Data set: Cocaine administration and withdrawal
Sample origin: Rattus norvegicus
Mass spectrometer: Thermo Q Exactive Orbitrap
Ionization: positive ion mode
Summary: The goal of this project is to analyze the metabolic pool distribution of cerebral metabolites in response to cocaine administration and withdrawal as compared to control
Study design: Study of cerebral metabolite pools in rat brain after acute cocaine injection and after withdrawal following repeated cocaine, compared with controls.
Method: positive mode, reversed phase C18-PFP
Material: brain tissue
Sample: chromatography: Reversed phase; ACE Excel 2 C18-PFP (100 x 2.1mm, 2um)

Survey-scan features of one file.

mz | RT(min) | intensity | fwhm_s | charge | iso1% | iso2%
684.7 | 4.50 | 5.7e4 | 2 | - | - | -
821.5 | 4.50 | 5.2e4 | 2 | 1 | 45 | -
814.0 | 4.50 | 5.0e4 | 3 | - | - | -
887.0 | 4.50 | 5.0e4 | 5 | - | - | -
857.0 | 4.50 | 4.7e4 | 3 | - | - | -
963.5 | 4.50 | 4.2e4 | 2 | - | - | -
888.8 | 4.50 | 4.1e4 | 2 | - | - | -
514.7 | 4.50 | 3.9e4 | 3 | - | - | -
842.4 | 4.50 | 3.7e4 | 3 | - | - | -
884.5 | 4.50 | 3.6e4 | 4 | 1 | 71 | -
878.6 | 4.50 | 3.6e4 | 2 | - | - | -
940.6 | 4.50 | 3.5e4 | 3 | - | - | -
792.1 | 4.50 | 3.2e4 | 2 | - | - | -
757.0 | 4.50 | 3.1e4 | 3 | - | - | -
529.0 | 4.50 | 1.4e5 | 2 | - | - | -
805.5 | 4.50 | 1.1e5 | 3 | 1 | 62 | 15
803.3 | 4.50 | 1.1e5 | 3 | - | - | -
811.3 | 4.50 | 9.1e4 | 3 | 1 | 57 | -
818.9 | 4.50 | 8.7e4 | 3 | 1 | 59 | -
512.3 | 4.50 | 7.9e4 | 3 | - | - | -
817.7 | 4.50 | 6.2e4 | 2 | - | - | -
515.8 | 4.50 | 4.6e4 | 2 | - | - | -
722.0 | 4.50 | 3.9e4 | 3 | - | - | -
886.5 | 4.50 | 3.6e4 | 5 | - | - | -
720.5 | 4.50 | 3.5e4 | 3 | - | - | -
892.1 | 4.50 | 3.3e4 | 3 | 1 | 67 | -
384.2 | 4.50 | 3.1e4 | 5 | - | - | -
465.0 | 4.51 | 1.0e5 | 2 | - | - | -
699.3 | 4.51 | 8.5e4 | 2 | - | - | -
247.1 | 4.51 | 8.3e4 | 2 | - | - | -
466.0 | 4.51 | 7.4e4 | 2 | 1 | 44 | -
701.2 | 4.51 | 4.6e4 | 4 | - | - | -
825.7 | 4.51 | 4.1e4 | 3 | 1 | 64 | -
525.9 | 4.51 | 3.9e4 | 2 | - | - | -
858.6 | 4.51 | 3.4e4 | 3 | - | - | -
714.0 | 4.52 | 1.1e5 | 1 | - | - | -
818.4 | 4.52 | 5.6e4 | 3 | - | - | -
702.9 | 4.52 | 5.2e4 | 3 | 1 | 21 | -
450.4 | 4.52 | 4.5e4 | 2 | - | - | -
723.0 | 4.52 | 3.8e4 | 2 | - | - | -
